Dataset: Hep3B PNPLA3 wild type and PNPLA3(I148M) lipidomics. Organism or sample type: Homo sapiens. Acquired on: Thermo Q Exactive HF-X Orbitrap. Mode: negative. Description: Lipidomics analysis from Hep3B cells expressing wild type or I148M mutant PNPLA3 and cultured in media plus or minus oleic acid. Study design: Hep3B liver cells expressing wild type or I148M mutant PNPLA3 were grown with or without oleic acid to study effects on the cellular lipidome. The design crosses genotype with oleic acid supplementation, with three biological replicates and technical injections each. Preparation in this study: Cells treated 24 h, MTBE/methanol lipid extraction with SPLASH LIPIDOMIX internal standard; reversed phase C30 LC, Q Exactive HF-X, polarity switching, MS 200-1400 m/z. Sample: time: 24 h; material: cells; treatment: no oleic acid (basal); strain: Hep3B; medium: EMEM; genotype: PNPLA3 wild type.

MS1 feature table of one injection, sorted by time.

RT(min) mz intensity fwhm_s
16.54 792.5807 4.1e4 6
16.54 541.4831 3.8e4 16
16.54 294.9820 3.4e4 60
16.56 1291.8614 1.2e5 7
16.56 898.6989 5.9e4 5
16.57 248.9449 4.6e4 10
16.57 401.0826 3.8e4 53
16.59 1165.7661 7.4e4 16
16.60 730.5772 5.5e4 7
16.60 708.6147 4.7e4 5
16.60 776.6024 4.1e4 5
16.62 824.6178 2.2e5 7
16.63 756.5914 2.4e5 8
16.63 719.5861 8.7e4 58
16.66 624.5933 1.6e5 6
16.66 567.5361 4.9e4 32
16.68 848.6169 2.4e5 6
16.68 666.6039 1.8e5 5
16.68 796.6290 1.7e5 6
16.68 786.6021 8.0e4 11
16.68 582.8807 5.8e4 19
16.68 387.1027 3.5e4 20
16.70 744.6131 2.5e5 6
16.70 728.6411 1.8e5 6
16.70 894.6631 6.7e4 13
16.70 559.4401 4.5e4 26
16.70 260.9160 4.5e4 10
16.70 303.9135 4.2e4 23
16.70 297.1618 3.8e4 8
16.70 809.6079 3.6e4 7
16.71 972.7364 8.9e4 5
16.71 778.6566 8.9e4 4
16.71 1086.7275 7.2e4 6
16.71 650.8678 3.7e4 8
16.71 816.6093 3.6e4 27
16.71 373.0501 3.6e4 9
16.73 722.5911 9.4e4 6
16.73 654.6050 8.4e4 5
16.73 720.5890 5.3e4 20
16.73 716.6168 3.6e4 31
16.74 897.6417 9.3e4 13
16.74 915.6699 5.4e4 19
16.74 214.4421 4.8e4 4
16.74 766.5387 4.4e4 24
16.74 874.5936 4.1e4 5
16.74 329.2332 3.8e4 78
16.76 836.6171 2.9e5 6
16.76 241.9960 1.1e5 88
16.76 1001.8414 8.3e4 5
16.76 732.5917 4.8e4 6
16.76 1194.8086 4.4e4 5
16.77 785.6519 1.2e5 14
16.77 991.9034 1.2e5 6
16.77 1125.8477 8.1e4 5
16.77 982.6540 6.0e4 17
16.77 862.6579 4.9e4 4
16.77 1030.8697 4.0e4 7
16.79 826.6774 1.4e5 5
16.79 940.6703 1.4e5 5
16.79 1059.8900 1.0e5 6
16.79 736.5851 8.6e4 53
16.79 680.6198 3.8e4 5
16.80 913.6630 3.2e5 20
16.80 896.6365 1.2e5 18
16.80 723.5939 6.7e4 8
16.82 758.6071 1.2e5 7
16.82 981.6503 1.1e5 16
16.82 1182.8103 8.5e4 6
16.82 778.6380 6.6e4 18
16.82 1117.6253 3.5e4 17
16.83 950.6904 7.5e4 7
16.83 826.5609 3.7e4 19
16.86 640.5807 4.8e4 5
16.86 835.6462 4.0e4 8
16.88 741.6521 1.0e5 7
16.88 858.6253 6.0e4 22
16.88 385.9386 3.8e4 51
16.89 718.6360 2.6e5 6
16.89 809.6391 1.1e5 7
16.89 539.5048 5.5e4 20
16.89 1049.6375 5.1e4 20
16.89 752.6416 4.2e4 5
16.89 288.1398 3.7e4 26
16.91 786.6250 2.2e5 5
16.91 698.6308 4.7e4 8
16.91 728.6421 4.6e4 12
16.92 1083.7630 9.0e4 11
16.92 708.6080 4.7e4 5
16.94 824.6180 7.6e4 7
16.94 796.6302 5.2e4 7
16.96 1057.7474 9.6e4 11
16.97 826.6333 2.8e5 8
16.97 762.6001 2.1e5 15
16.97 1194.8093 1.1e5 8
16.97 314.1122 4.8e4 79
16.97 808.6226 3.9e4 8
16.98 748.6075 3.2e5 6
16.98 680.6198 2.9e5 6
16.98 706.6358 1.1e5 6
16.98 774.6227 7.8e4 6
